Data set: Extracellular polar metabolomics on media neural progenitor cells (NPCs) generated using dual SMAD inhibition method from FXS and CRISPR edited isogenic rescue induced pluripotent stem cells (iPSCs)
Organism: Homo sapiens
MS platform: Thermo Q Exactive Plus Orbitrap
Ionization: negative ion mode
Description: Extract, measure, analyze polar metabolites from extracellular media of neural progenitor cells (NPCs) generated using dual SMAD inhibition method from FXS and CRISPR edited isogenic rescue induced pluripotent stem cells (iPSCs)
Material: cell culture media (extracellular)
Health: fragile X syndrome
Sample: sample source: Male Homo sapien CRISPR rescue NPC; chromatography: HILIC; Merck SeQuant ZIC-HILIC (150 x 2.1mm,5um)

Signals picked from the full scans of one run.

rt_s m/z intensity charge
646 325.184 7.4e5 1
646 254.991 3.2e6 1
646 348.903 9.3e5 1
646 332.969 8.5e5 1
647 161.045 4.1e6 -
647 98.955 2.9e6 -
649 138.970 1.7e6 -
650 96.959 1.0e8 1
651 134.046 6.1e6 -
651 176.933 1.4e6 -
651 196.923 1.3e6 -
651 216.909 1.1e6 -
651 113.023 8.5e5 -
653 96.959 1.0e8 1
653 174.937 2.3e7 -
653 194.927 1.3e7 -
653 125.023 1.6e6 -
653 175.936 1.2e6 -
653 95.979 1.2e6 -
653 131.034 9.8e5 -
653 97.958 9.2e5 -
654 106.040 3.2e6 -
659 94.979 2.9e7 -
659 252.915 6.3e6 -
659 270.926 1.2e6 -
660 135.944 2.9e6 -
660 137.939 1.1e6 -
660 348.903 9.9e5 1
660 311.169 9.5e5 1
660 406.903 3.3e6 1
660 325.185 8.6e5 1
662 484.880 1.2e6 1
663 94.979 3.0e7 -
663 76.969 7.6e6 -
663 208.934 1.1e6 -
663 96.976 1.1e6 -
663 83.024 8.7e5 -
664 106.040 4.0e6 -
666 154.946 7.8e6 -
666 76.969 7.0e6 -
667 292.892 2.1e6 -
670 155.946 8.4e5 -
672 94.979 2.7e7 -
672 113.023 8.0e5 -
676 94.979 2.9e7 -
676 310.902 1.4e6 -
680 154.946 7.9e6 -
688 94.979 2.6e7 -
688 76.969 6.3e6 -
692 154.946 7.4e6 -
692 134.046 5.7e6 -
695 76.969 6.6e6 -
696 91.029 7.7e5 -
702 76.969 6.4e6 -
702 118.040 8.0e5 -
703 94.979 2.6e7 -
705 134.046 5.5e6 -
712 91.029 7.2e5 -
715 76.969 6.0e6 -
715 96.976 9.9e5 -
721 76.969 6.3e6 -
725 94.979 2.4e7 -
728 134.046 5.9e6 -
730 91.029 1.1e6 -
731 106.040 7.8e6 1
731 107.035 5.1e6 1
731 109.039 2.3e6 1
731 145.051 2.1e6 1
731 132.056 2.0e6 -
731 83.024 1.4e6 -
731 122.035 1.2e6 -
731 148.051 1.1e6 -
731 121.051 9.8e5 1
731 92.024 9.3e5 -
731 134.035 9.2e5 -
731 163.062 9.1e5 -
731 136.050 9.1e5 -
731 133.051 8.0e5 -
731 157.051 8.0e5 -
732 94.979 2.6e7 -
732 76.969 6.2e6 -
740 94.979 2.4e7 -
741 76.969 5.9e6 -
743 154.946 7.6e6 -
743 134.046 6.1e6 -
750 134.046 6.1e6 -
751 94.979 2.5e7 1
751 145.097 1.3e7 1
751 76.969 6.4e6 -
751 319.064 2.1e6 -
761 76.969 6.3e6 -
766 94.979 2.5e7 -
766 76.969 6.1e6 -
770 154.946 8.4e6 -
770 125.023 1.4e6 -
771 172.957 2.1e7 -
780 94.979 2.4e7 -
783 173.103 1.9e7 1
783 134.046 6.1e6 -
783 131.081 5.4e6 1
784 192.087 1.4e6 1
786 369.198 1.1e6 1
787 94.979 2.3e7 -
792 76.969 5.9e6 -
793 154.946 8.1e6 -
794 94.979 2.3e7 -
794 172.957 2.0e7 -
794 134.046 5.8e6 -
800 76.969 5.7e6 -
802 94.979 2.3e7 -
802 134.046 6.0e6 -
809 94.979 2.3e7 -
812 112.936 3.5e6 -
819 134.046 5.7e6 -
819 76.969 5.6e6 -
820 94.979 2.3e7 -
823 154.946 7.0e6 -
836 154.946 6.9e6 -
839 134.046 5.8e6 -
842 94.979 2.3e7 -
842 76.969 5.4e6 -
842 106.040 4.5e6 -
854 94.992 7.2e5 -
855 134.046 6.2e6 -
857 154.946 6.4e6 -
858 94.979 2.3e7 -
858 76.969 5.7e6 -
864 94.979 2.2e7 -
870 161.045 3.9e6 -
871 172.957 1.7e7 -
871 154.946 6.5e6 -
877 134.046 6.2e6 -
881 76.969 5.3e6 -
881 96.976 8.6e5 -
881 94.992 8.4e5 -
884 94.979 2.3e7 -
888 154.946 6.6e6 -
888 134.046 6.2e6 -
890 94.979 2.2e7 -
890 125.023 1.5e6 -
890 135.944 7.3e5 -
899 134.046 6.2e6 -
903 134.046 6.4e6 -
903 161.045 4.0e6 -
903 94.992 9.2e5 -
904 76.969 5.1e6 -
912 94.979 2.2e7 -
916 134.046 6.1e6 -
922 94.979 2.0e7 -
922 76.969 5.1e6 -
926 134.046 6.2e6 -
928 76.969 4.9e6 -
928 94.992 1.1e6 -
936 134.046 6.4e6 -
938 94.979 2.1e7 -
939 154.946 5.4e6 -
939 76.969 5.1e6 -
945 134.046 6.6e6 -
945 154.946 5.1e6 -
946 161.045 4.4e6 -
949 76.969 4.4e6 -
951 94.979 2.0e7 -
956 94.992 1.2e6 -
962 94.979 2.0e7 -
962 134.046 6.6e6 -
964 484.881 1.2e6 1
965 154.946 4.9e6 -
967 76.969 4.6e6 -
970 91.029 7.8e5 -
971 134.046 6.5e6 -
974 94.979 1.9e7 -
983 134.046 6.8e6 -
984 91.029 7.9e5 -
